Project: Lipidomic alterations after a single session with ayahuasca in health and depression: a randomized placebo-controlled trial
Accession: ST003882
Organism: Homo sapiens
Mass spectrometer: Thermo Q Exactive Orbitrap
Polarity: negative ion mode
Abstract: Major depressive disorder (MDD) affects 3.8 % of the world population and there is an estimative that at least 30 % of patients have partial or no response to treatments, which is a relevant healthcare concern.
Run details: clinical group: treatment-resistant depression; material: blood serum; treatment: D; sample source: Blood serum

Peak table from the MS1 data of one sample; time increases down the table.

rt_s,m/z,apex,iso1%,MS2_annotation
206,210.932,8.0e5,-,
206,256.946,4.8e5,-,
206,218.999,4.8e5,-,
206,236.992,4.0e6,-,
206,254.949,2.1e6,-,
206,235.953,1.2e6,-,
206,187.010,1.0e6,-,
206,237.992,6.1e5,-,
207,286.912,2.3e6,-,
207,208.935,2.0e6,-,
207,238.989,6.5e5,-,
208,216.992,5.4e5,-,
214,288.909,9.0e5,-,
214,219.007,8.4e5,-,
214,355.978,4.8e5,-,
215,391.908,1.0e6,-,
217,313.931,2.6e6,-,
228,364.889,6.9e5,-,
228,361.260,1.3e6,24,C19H37O6-
236,255.233,2.8e7,17,
236,337.236,9.7e5,19,
236,351.221,1.0e6,18,
264,281.249,1.9e7,19,
264,377.236,7.4e5,31,
264,363.252,6.8e5,22,
294,269.249,1.2e6,20,
313,389.291,5.7e6,24,
314,695.312,4.4e6,35,
314,365.246,4.8e5,22,
327,389.291,1.6e8,23,
327,365.246,1.7e7,20,
327,441.263,1.1e7,29,
327,375.275,3.2e6,29,
327,112.986,1.4e6,-,
327,353.014,8.1e5,24,
327,380.033,5.5e5,25,
327,540.321,4.9e5,36,
328,158.975,5.7e5,-,
329,519.279,8.7e5,43,
329,489.248,7.7e5,-,
336,146.966,2.0e7,-,
336,578.346,1.0e6,33,
344,169.929,1.1e6,-,
348,283.264,2.9e7,20,
348,379.252,1.1e6,22,
349,365.267,1.0e6,21,
350,313.931,1.7e6,-,
355,209.969,5.1e5,-,
383,554.346,9.7e5,30,
389,167.932,3.4e6,-,
393,112.986,7.7e5,-,
422,636.349,4.9e5,32,
422,554.346,6.7e6,29,
425,391.908,5.8e5,-,
426,417.322,3.6e6,22,C23H45O6-
437,580.362,7.2e5,32,C28H55NO9P-
445,112.986,9.0e5,-,
448,417.352,5.5e5,-,
448,250.981,4.7e5,-,
448,353.014,5.5e5,22,
448,420.297,5.0e5,28,
448,380.032,5.0e5,22,
449,417.322,9.2e7,25,
449,393.278,1.1e7,24,
449,403.306,2.6e6,25,
449,540.321,6.2e5,44,
450,441.263,1.1e7,26,
450,519.279,1.2e6,34,
450,618.298,6.0e5,54,
482,546.259,2.3e6,-,
485,686.569,5.5e5,-,
485,311.295,5.4e5,33,
487,520.241,5.2e5,-,
488,844.607,6.9e5,51,
488,683.594,1.0e6,47,C40H79N2O6-
490,842.592,6.6e5,-,
495,547.261,8.3e5,-,
499,279.233,6.6e5,-,
499,437.276,5.4e5,-,
499,471.281,7.2e5,16,
501,521.237,6.7e5,-,
501,468.282,4.7e7,27,
501,124.991,1.8e6,-,
502,519.279,4.4e6,-,
502,489.247,2.3e6,30,
502,519.240,1.5e6,-,
506,479.224,1.5e6,29,
507,443.247,7.1e6,32,
507,503.214,1.1e6,40,
507,506.243,8.8e5,38,
507,281.249,6.8e5,-,
511,662.528,6.5e5,-,
511,465.263,5.4e5,38,
515,520.282,1.5e6,-,
515,389.309,1.0e7,-,
515,444.263,2.9e6,-,
515,112.986,2.7e6,-,
515,661.526,9.7e5,-,
515,547.313,7.4e5,-,
516,470.279,2.7e6,-,
518,459.328,5.0e5,-,
518,375.293,4.8e5,-,
519,445.353,2.5e6,26,
520,390.312,2.5e6,14,
523,453.289,1.1e6,-,
523,543.229,6.9e5,-,
523,465.307,2.7e8,-,C23H45O9-
523,441.263,3.0e7,27,
523,451.292,1.6e7,-,
523,405.286,7.5e6,-,
523,591.280,5.6e6,39,
523,618.299,5.1e6,43,
523,468.308,4.7e6,-,
523,496.313,9.2e5,-,
523,531.285,5.9e5,-,
524,639.264,8.2e5,58,
524,372.304,7.4e5,-,
525,539.325,6.8e5,-,
525,465.043,4.9e5,-,
525,445.258,5.0e5,-,
526,396.348,1.5e6,26,
527,885.550,2.5e6,60,
527,689.558,1.3e6,56,
528,669.296,1.3e6,-,
528,365.266,6.3e5,-,
528,580.339,5.0e5,36,
528,543.285,2.4e6,35,
529,861.550,7.1e5,74,
531,465.335,1.0e6,-,
532,469.311,6.3e5,-,
537,507.478,6.1e5,-,
538,483.264,8.9e5,39,
539,465.280,1.4e6,32,
539,465.263,5.5e5,-,
540,509.353,5.6e5,-,
541,495.337,4.8e5,-,
542,466.309,9.5e7,-,
542,467.306,1.8e7,-,
542,564.344,2.3e6,39,
542,406.289,2.1e6,-,
542,465.273,1.8e6,37,
542,603.251,7.2e5,-,
542,615.272,5.0e5,-,
544,466.344,5.6e5,-,
544,407.282,5.1e5,32,
545,493.339,4.9e6,35,
545,452.295,4.6e6,-,
545,601.309,8.7e5,-,
545,465.352,7.2e5,-,
546,582.377,4.9e5,-,
550,853.590,7.4e5,76,
550,775.614,5.9e5,-,
550,585.331,5.7e5,45,
550,675.291,4.8e5,-,
551,615.324,9.8e6,46,
551,670.297,6.5e5,-,
552,555.303,2.7e6,37,
552,509.359,4.9e5,-,
552,697.327,4.7e5,-,
553,339.327,5.4e5,-,
564,509.358,6.1e5,-,
590,167.932,1.1e6,-,
590,146.966,8.9e6,-,
599,643.555,9.0e5,44,
600,667.600,2.9e6,43,
600,670.574,1.3e6,43,
601,582.378,2.9e6,35,LPC 18:0; C26H54NO7P [M+CH3COO]-
604,279.918,5.3e5,-,
604,840.576,4.9e5,50,
605,511.331,6.0e5,-,
606,585.329,9.3e5,60,
606,549.525,4.7e5,49,
608,317.037,1.6e6,21,
608,669.296,1.6e6,43,
609,507.354,1.7e7,36,C26H51O9-
609,377.058,7.8e5,-,
611,483.310,1.3e6,-,
611,485.307,5.8e5,-,
612,510.329,1.8e6,-,
613,367.358,6.8e5,41,
620,237.993,5.6e5,-,
622,519.279,2.9e6,31,
622,669.296,1.1e6,-,
622,741.298,9.4e5,60,
622,801.264,8.5e5,-,
622,768.316,5.6e5,-,
622,517.299,5.3e5,-,
622,803.263,5.3e5,-,
623,997.830,8.6e5,70,
623,288.909,6.4e5,-,
623,174.955,5.8e5,-,
623,284.991,1.3e6,-,
624,172.958,7.8e6,-,
624,254.949,1.9e6,-,
625,310.902,2.0e6,-,
625,965.851,1.6e6,63,
625,465.273,6.8e5,-,
625,292.946,6.6e5,-,
625,968.823,6.4e5,71,
625,390.914,5.5e5,-,
626,452.295,2.2e6,-,
626,591.573,9.7e5,57,
626,941.806,7.2e5,81,
627,292.892,2.4e6,-,
627,311.902,5.2e5,-,
628,232.925,6.2e6,-,
628,154.947,4.8e6,-,
628,352.929,2.5e6,-,
628,143.021,6.8e5,-,
628,765.287,6.0e5,61,
628,476.984,5.3e5,-,
628,236.992,2.8e6,-,
628,519.240,1.3e6,46,
628,615.271,9.2e5,37,
628,234.922,6.5e5,-,
628,490.873,6.1e5,-,
628,543.321,5.9e5,-,
628,543.230,5.1e5,51,
629,389.309,5.4e6,28,
629,232.979,8.0e5,-,
629,418.913,6.1e5,-,
629,392.905,4.9e5,-,
629,568.353,4.8e5,-,
630,451.292,8.2e6,-,
630,442.266,4.6e6,-,
630,202.987,4.5e6,-,
630,543.285,1.5e6,35,
630,286.912,1.3e6,-,
630,592.321,1.1e6,-,
630,479.322,1.1e6,-,
630,233.924,9.7e5,-,
630,868.608,9.6e5,59,
630,597.349,7.4e5,53,
630,660.346,6.7e5,-,
630,687.310,6.5e5,53,
630,187.010,5.7e5,-,
630,408.870,5.4e5,-,
631,540.321,1.6e7,36,
631,657.371,1.9e6,47,
631,468.309,1.7e6,-,
631,366.994,9.0e5,-,
631,434.861,7.9e5,-,
631,381.374,7.0e5,-,
631,453.289,5.5e5,-,
631,428.915,4.8e5,-,
631,537.347,1.2e8,39,
631,523.331,8.7e6,42,
631,254.961,1.5e6,-,
631,470.279,1.0e6,-,
631,414.887,1.0e6,-,
631,633.327,7.8e5,-,
631,465.342,6.0e5,-,
631,238.989,5.0e5,-,
631,561.288,5.0e5,-,
631,360.977,4.8e5,-,
632,513.302,1.1e7,38,
632,477.326,3.8e6,36,
632,405.286,3.2e6,27,
632,591.318,2.1e6,-,
632,394.979,5.5e5,-,
633,142.020,2.9e6,-,
633,220.996,1.8e6,-,
633,675.291,7.3e5,-,
633,370.869,6.2e5,-,
633,474.854,5.8e5,-,
633,483.264,5.4e5,-,
633,217.013,5.2e5,-,
633,443.260,6.4e6,-,
633,127.001,2.7e6,-,
633,374.895,1.6e6,-,
633,547.313,5.5e5,-,
634,412.895,8.3e5,-,
634,336.910,8.0e5,-,
634,210.932,7.9e5,-,
634,155.947,5.8e5,-,
635,565.378,2.3e6,-,
635,293.891,5.7e5,-,
636,173.957,9.0e5,-,
636,141.023,5.2e5,-,
636,441.263,1.6e7,-,
636,314.928,2.2e6,-,
636,741.335,1.0e6,-,
636,217.039,9.7e5,-,
636,666.318,9.6e5,-,
636,748.332,9.2e5,-,
636,118.970,7.8e5,-,
636,521.237,7.8e5,-,
637,223.020,3.4e6,-,
637,208.935,1.8e6,-,
637,444.263,1.6e6,-,
637,274.972,1.2e6,-,
637,396.931,1.2e6,-,
637,352.949,5.9e5,-,
637,723.286,5.6e5,-,
637,545.458,4.9e5,-,
638,374.992,4.6e6,14,
638,566.380,1.1e6,39,
638,675.520,6.6e5,-,
638,336.964,5.8e5,-,
638,451.452,5.7e5,45,
638,509.355,5.8e5,-,
638,196.994,4.8e5,-,
639,690.338,2.9e6,53,
639,605.480,2.5e6,43,
639,456.995,1.9e6,-,
639,270.926,1.1e6,-,
639,330.893,7.2e5,-,
639,465.280,5.2e5,-,
640,627.342,3.2e6,52,
640,673.349,8.6e5,-,
640,218.999,6.4e5,-,
641,687.364,8.6e6,58,
641,663.320,3.3e6,60,
641,742.337,7.0e5,-,
641,581.434,5.9e5,-,
641,381.009,5.5e6,-,
641,747.331,1.5e6,-,
641,250.982,6.0e5,-,
641,358.946,5.9e5,-,
641,749.330,5.5e5,-,
641,141.011,4.8e5,-,
641,762.508,4.8e5,-,
642,633.619,1.3e6,43,
643,216.992,6.7e5,-,
643,395.389,8.7e5,-,
643,705.676,4.9e5,-,
644,299.006,1.3e7,-,
644,215.005,2.6e6,-,
644,400.999,9.6e5,-,
645,651.521,1.1e6,50,
645,318.996,7.2e5,-,
645,465.468,6.6e5,45,
645,228.040,6.3e5,-,
645,574.965,5.2e5,-,
645,353.014,7.1e5,-,
645,611.365,5.4e5,-,
646,677.536,1.1e6,57,
647,818.592,1.6e6,60,
647,509.356,5.0e5,-,
648,219.007,1.2e6,-,
648,382.013,7.3e5,-,
648,198.052,6.4e5,-,
648,837.327,6.4e5,72,
648,217.014,5.4e5,-,
648,434.932,9.0e5,-,
649,137.028,8.1e5,-,
650,305.023,2.8e6,-,
650,299.081,1.8e6,-,
650,516.935,5.2e5,-,
650,738.508,4.7e5,-,
651,653.537,1.4e6,49,
651,627.521,8.3e5,55,
651,379.253,8.3e5,-,
652,623.573,5.4e5,-,
652,229.038,5.2e5,-,
653,493.499,8.1e5,41,
653,239.060,7.0e5,-,
653,675.666,1.2e6,54,
653,679.552,1.2e6,37,
653,609.386,9.3e5,-,
653,409.405,6.2e5,-,
654,300.010,1.4e6,-,
654,136.991,1.1e6,-,
654,747.723,4.8e5,-,
656,387.026,1.2e6,-,
656,507.514,8.4e5,43,
656,529.463,6.0e5,-,
658,463.013,1.9e6,-,
658,655.552,9.1e5,35,
659,423.421,8.3e5,29,
659,437.436,5.4e5,-,
660,651.605,1.3e6,50,C40H79N2O4-
660,538.999,7.5e5,-,
660,198.048,6.4e5,-,
660,949.856,5.8e5,77,
660,654.579,5.7e5,-,
660,356.975,4.9e5,-,
661,137.027,9.7e5,-,
661,683.595,9.5e5,39,
661,627.560,6.2e5,-,
661,216.994,5.2e5,-,
661,610.388,5.2e5,-,
661,718.717,4.9e5,-,
661,746.514,4.9e5,-,
661,545.015,6.2e5,-,
661,706.636,5.5e5,-,
663,717.714,1.0e6,-,
663,199.046,4.8e5,-,
663,351.221,5.2e5,-,
664,683.585,8.2e5,-,
664,913.556,5.4e5,-,
665,535.546,1.0e6,35,
665,714.509,5.2e5,-,
666,389.273,1.5e6,23,
666,773.598,6.9e5,47,
666,749.552,6.7e5,50,
667,856.561,3.5e6,-,
667,907.562,1.2e6,82,
667,549.561,1.1e6,45,
667,877.531,4.8e5,-,
